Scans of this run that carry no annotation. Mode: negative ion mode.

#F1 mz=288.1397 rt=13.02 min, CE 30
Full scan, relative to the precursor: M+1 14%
mass/charge | rel_int
--- | ---
245.0845 | 100
100.9325 | 29
202.0293 | 18
72.0248 | 15

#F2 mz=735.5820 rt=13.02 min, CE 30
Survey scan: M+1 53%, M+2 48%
mass/charge | rel_int
--- | ---
330.9269 | 100
357.2257 | 71
239.0460 | 70
89.9939 | 64

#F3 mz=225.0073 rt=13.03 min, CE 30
mass/charge | rel_int
--- | ---
225.0071 | 100
208.9756 | 18
181.1588 | 6
180.1926 | 4
95.0410 | 4
141.1194 | 3
73.0305 | 3
132.9936 | 3
136.8223 | 3

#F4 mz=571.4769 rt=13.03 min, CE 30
mass/charge | rel_int
--- | ---
213.0894 | 100
213.0768 | 26
61.9874 | 24
216.7941 | 19
466.9067 | 18
62.0609 | 17
83.0545 | 17
350.9906 | 16
60.8879 | 15

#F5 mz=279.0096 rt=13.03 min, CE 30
mass/charge | rel_int
--- | ---
128.0092 | 100
232.9241 | 16
243.1095 | 8
72.1047 | 7
162.1525 | 7
215.1141 | 6
207.0452 | 6
224.2708 | 6
68.0752 | 5
66.9912 | 5
89.0464 | 5

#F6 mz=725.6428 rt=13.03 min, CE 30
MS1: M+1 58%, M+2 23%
mass/charge | rel_int
--- | ---
497.9291 | 100
178.8078 | 100
381.2573 | 99
497.9834 | 93
471.9064 | 90
430.8721 | 89
647.6766 | 87
540.3345 | 86
182.8063 | 86
214.1296 | 85
681.0032 | 84
616.4260 | 80
73.9418 | 79
183.2296 | 73

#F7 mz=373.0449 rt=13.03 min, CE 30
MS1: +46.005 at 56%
mass/charge | rel_int
--- | ---
357.0136 | 100
225.0075 | 46
221.0227 | 17
222.8903 | 17
162.1479 | 15
277.9045 | 15
124.9759 | 14
89.0758 | 13

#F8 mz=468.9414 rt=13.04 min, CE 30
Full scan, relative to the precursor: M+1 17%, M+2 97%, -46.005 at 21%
mass/charge | rel_int
--- | ---
210.8613 | 100
59.0128 | 31
210.8734 | 27
424.4240 | 20
438.4365 | 13
73.9214 | 12
60.0842 | 11
125.9127 | 11
78.8889 | 11
251.7448 | 11
166.9004 | 11
203.0639 | 10
162.1597 | 10

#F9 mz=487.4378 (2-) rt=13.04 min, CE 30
mass/charge | rel_int
--- | ---
210.4317 | 100
302.6023 | 24
939.4326 | 9
544.8311 | 8
68.7154 | 8
265.9446 | 8
557.6273 | 8
823.4592 | 8
168.8755 | 7
78.4876 | 7
223.6877 | 7
274.7239 | 7
141.0063 | 7
403.3215 | 7
71.2385 | 7
69.4809 | 6
93.0530 | 6

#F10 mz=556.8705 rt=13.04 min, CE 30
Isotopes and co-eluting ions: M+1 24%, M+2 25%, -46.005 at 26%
mass/charge | rel_int
--- | ---
233.0605 | 100
315.1349 | 99
243.2003 | 85
290.9320 | 82
283.8274 | 82
184.9880 | 80
287.8661 | 79
62.9332 | 76

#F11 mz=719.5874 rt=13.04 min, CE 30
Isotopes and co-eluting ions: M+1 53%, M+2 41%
mass/charge | rel_int
--- | ---
705.9373 | 100
310.2376 | 93
345.2042 | 89
82.9271 | 89
77.9037 | 82

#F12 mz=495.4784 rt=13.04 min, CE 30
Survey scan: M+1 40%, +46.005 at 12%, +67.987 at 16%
mass/charge | rel_int
--- | ---
495.4791 | 100
59.0127 | 62
465.4691 | 45
451.4522 | 30
268.7622 | 12
89.1138 | 10
245.1584 | 10
387.2999 | 10
342.2419 | 10
96.9377 | 8

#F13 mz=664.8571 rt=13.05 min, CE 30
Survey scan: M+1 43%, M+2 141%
mass/charge | rel_int
--- | ---
115.9197 | 100
158.9747 | 79
100.9326 | 63
357.1102 | 40
487.2862 | 39
120.9895 | 38
58.9394 | 38
356.2378 | 37
332.1450 | 37
171.0471 | 35
196.7928 | 35
207.1656 | 32
55.9812 | 32

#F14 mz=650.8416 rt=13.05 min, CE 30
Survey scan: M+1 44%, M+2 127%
mass/charge | rel_int
--- | ---
115.9196 | 100
649.3317 | 60
570.8047 | 58
100.9326 | 54
99.8969 | 47
627.0854 | 46
211.8330 | 45
402.0797 | 44
83.0476 | 42
90.9796 | 38
91.0206 | 37

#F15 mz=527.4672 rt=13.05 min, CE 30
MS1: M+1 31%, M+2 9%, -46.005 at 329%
mass/charge | rel_int
--- | ---
527.4675 | 100
93.0166 | 58
507.4605 | 12
184.0846 | 9
474.2979 | 8
458.2057 | 8
245.7743 | 8
78.9643 | 8
96.9192 | 8
185.0325 | 8

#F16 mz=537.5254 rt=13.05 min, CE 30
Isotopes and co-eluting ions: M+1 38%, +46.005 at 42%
mass/charge | rel_int
--- | ---
59.0127 | 100
537.5254 | 65
507.5156 | 20
311.8241 | 15
82.0504 | 15
336.1659 | 15
379.1416 | 14
169.0759 | 14
78.9259 | 13
57.0524 | 13
94.1089 | 13

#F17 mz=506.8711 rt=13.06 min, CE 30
mass/charge | rel_int
--- | ---
328.9980 | 100
442.1113 | 82
93.1277 | 78
216.8275 | 75
51.0371 | 69

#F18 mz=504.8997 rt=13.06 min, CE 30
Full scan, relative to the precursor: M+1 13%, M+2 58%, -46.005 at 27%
mass/charge | rel_int
--- | ---
399.8003 | 100
466.8629 | 94
180.0596 | 93
176.8621 | 91
75.0210 | 91
424.2473 | 88
281.3104 | 87

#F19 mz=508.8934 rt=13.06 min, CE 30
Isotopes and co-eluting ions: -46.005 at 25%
mass/charge | rel_int
--- | ---
59.0127 | 100
479.4825 | 53
381.3551 | 21
435.2314 | 20
371.8721 | 20
271.1201 | 19
56.9658 | 17
217.2465 | 17

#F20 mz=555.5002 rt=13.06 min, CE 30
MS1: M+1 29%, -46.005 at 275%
mass/charge | rel_int
--- | ---
555.4977 | 100
93.0165 | 68
535.4934 | 15
553.1577 | 15
106.9106 | 14
91.0211 | 14
178.9871 | 13
61.9843 | 13
66.9145 | 13
71.8918 | 12
59.9229 | 12
71.1035 | 12

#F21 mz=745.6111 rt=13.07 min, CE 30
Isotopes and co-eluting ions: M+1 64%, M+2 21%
mass/charge | rel_int
--- | ---
281.2486 | 100
210.8602 | 88
282.2523 | 80
255.2323 | 47
210.8732 | 39
256.2355 | 22
168.0423 | 15
387.2054 | 12
162.2112 | 12
624.9160 | 11
134.9078 | 10
102.1276 | 10

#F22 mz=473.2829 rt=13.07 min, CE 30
mass/charge | rel_int
--- | ---
473.2824 | 100
464.9280 | 6
81.9104 | 6
237.9964 | 5
465.6898 | 5
120.0386 | 5
322.2591 | 5
94.0546 | 4
289.7504 | 4

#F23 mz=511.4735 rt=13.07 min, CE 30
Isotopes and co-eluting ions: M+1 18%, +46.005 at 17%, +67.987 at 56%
mass/charge | rel_int
--- | ---
210.7514 | 100
210.7643 | 50
511.4731 | 44
269.2823 | 15
380.9951 | 13
276.8040 | 12
276.1469 | 12
275.3382 | 11
235.7590 | 11

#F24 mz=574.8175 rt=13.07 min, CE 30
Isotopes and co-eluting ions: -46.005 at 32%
mass/charge | rel_int
--- | ---
500.3177 | 100
225.9368 | 80
568.3630 | 73
64.9021 | 71
68.9637 | 67
55.9683 | 66
134.0312 | 65

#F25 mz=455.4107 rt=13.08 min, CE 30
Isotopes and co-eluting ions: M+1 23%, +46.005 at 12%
mass/charge | rel_int
--- | ---
455.4100 | 100
304.8311 | 12
291.2970 | 11
263.1379 | 11
353.3822 | 11
215.0956 | 10
183.8961 | 10
142.1430 | 9
210.9948 | 8

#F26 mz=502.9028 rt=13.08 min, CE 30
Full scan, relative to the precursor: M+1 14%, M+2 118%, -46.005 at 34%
mass/charge | rel_int
--- | ---
275.7589 | 100
60.8947 | 85
250.0402 | 84
125.1665 | 82
58.9345 | 82
469.2921 | 81

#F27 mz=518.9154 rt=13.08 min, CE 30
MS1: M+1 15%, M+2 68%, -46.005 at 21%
mass/charge | rel_int
--- | ---
336.7408 | 100
92.8863 | 100
84.1136 | 91
178.0880 | 88

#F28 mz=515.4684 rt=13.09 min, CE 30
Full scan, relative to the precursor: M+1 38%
mass/charge | rel_int
--- | ---
139.9027 | 100
61.9790 | 98
433.9072 | 94
160.1656 | 94
170.7984 | 93
197.9807 | 88
260.0649 | 88
107.0324 | 86
135.9544 | 85
129.8637 | 84
193.1624 | 83
76.9784 | 83

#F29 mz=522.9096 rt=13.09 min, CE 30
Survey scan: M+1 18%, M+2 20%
mass/charge | rel_int
--- | ---
493.4999 | 100
59.0128 | 93
481.1251 | 82
133.1637 | 81
191.0250 | 77
94.9227 | 75
203.0316 | 72
124.9291 | 72
60.0889 | 67

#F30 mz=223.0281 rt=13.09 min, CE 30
mass/charge | rel_int
--- | ---
223.0280 | 100
223.0022 | 1
223.0906 | 1
223.0537 | 1

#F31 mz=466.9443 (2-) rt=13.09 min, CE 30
mass/charge | rel_int
--- | ---
423.4211 | 100
211.1461 | 97
437.4365 | 53
87.0440 | 30
302.5918 | 21
302.6087 | 17
395.3898 | 14
200.8831 | 12
368.6903 | 11
169.9879 | 10
884.4741 | 10
574.5459 | 10
124.3537 | 10
114.5235 | 10
98.7591 | 9
146.0934 | 9
111.6150 | 9
137.0208 | 8

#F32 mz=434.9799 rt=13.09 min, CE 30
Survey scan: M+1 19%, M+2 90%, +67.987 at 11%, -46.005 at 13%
mass/charge | rel_int
--- | ---
211.1331 | 100
179.1316 | 77
353.9725 | 77
286.9728 | 74
120.0652 | 70
61.0891 | 69
370.1463 | 69
272.2714 | 67
130.9388 | 67
90.0370 | 67
69.0561 | 66
65.9348 | 60

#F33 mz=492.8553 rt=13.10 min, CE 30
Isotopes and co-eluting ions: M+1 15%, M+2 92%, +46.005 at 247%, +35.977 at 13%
mass/charge | rel_int
--- | ---
58.0401 | 100
143.1678 | 97
75.9929 | 91
252.3161 | 91
242.9843 | 90
64.0105 | 88
221.0662 | 83
328.7502 | 80

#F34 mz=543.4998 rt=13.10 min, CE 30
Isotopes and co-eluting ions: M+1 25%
mass/charge | rel_int
--- | ---
394.2208 | 100
87.9515 | 95
163.8196 | 92
137.9661 | 88

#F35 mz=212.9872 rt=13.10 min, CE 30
mass/charge | rel_int
--- | ---
128.0092 | 100
168.9887 | 65
118.9233 | 37
112.9846 | 16
166.9934 | 9
119.0740 | 6
86.9415 | 5

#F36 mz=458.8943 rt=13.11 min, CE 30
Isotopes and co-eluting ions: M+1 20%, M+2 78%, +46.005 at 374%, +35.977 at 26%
mass/charge | rel_int
--- | ---
210.8128 | 100
210.8254 | 21
162.1863 | 14
305.2242 | 10
286.0870 | 10
203.1433 | 9
216.1952 | 9
195.1287 | 8

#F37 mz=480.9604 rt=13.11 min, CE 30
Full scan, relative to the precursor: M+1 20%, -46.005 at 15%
mass/charge | rel_int
--- | ---
59.0127 | 100
451.4526 | 30
433.2839 | 7
240.2821 | 6
63.0937 | 6
170.9884 | 6
323.7457 | 6
452.9338 | 6
61.8901 | 5
151.0546 | 5
87.1206 | 5

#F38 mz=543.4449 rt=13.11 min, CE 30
mass/charge | rel_int
--- | ---
474.4869 | 100
94.9239 | 97
111.8755 | 92
402.0154 | 90
50.8978 | 82

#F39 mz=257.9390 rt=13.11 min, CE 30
mass/charge | rel_int
--- | ---
257.9390 | 100
128.0091 | 9
131.8347 | 2
189.9270 | 2
115.9103 | 2

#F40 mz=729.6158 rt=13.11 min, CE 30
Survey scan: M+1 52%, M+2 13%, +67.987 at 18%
mass/charge | rel_int
--- | ---
212.9677 | 100
212.9802 | 52
410.3696 | 31
278.9630 | 28
561.9277 | 27
290.6869 | 27
74.0653 | 27
587.8389 | 27
442.8643 | 26
71.0254 | 26
420.8301 | 26
706.2899 | 25
391.9738 | 24
139.8289 | 24
603.9813 | 24
71.9498 | 23
168.8777 | 22

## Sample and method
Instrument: Thermo Q Exactive HF-X Orbitrap
Method: reversed phase C30, polarity switching
Run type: pooled QC
Sample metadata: chromatography: Reversed phase; Thermo Accucore C30 (150 x 2.1 mm, 2.6 µm); sample source: Plasma VLDL Fraction; material: Blood (plasma); sec fraction: QC Pool
Dataset: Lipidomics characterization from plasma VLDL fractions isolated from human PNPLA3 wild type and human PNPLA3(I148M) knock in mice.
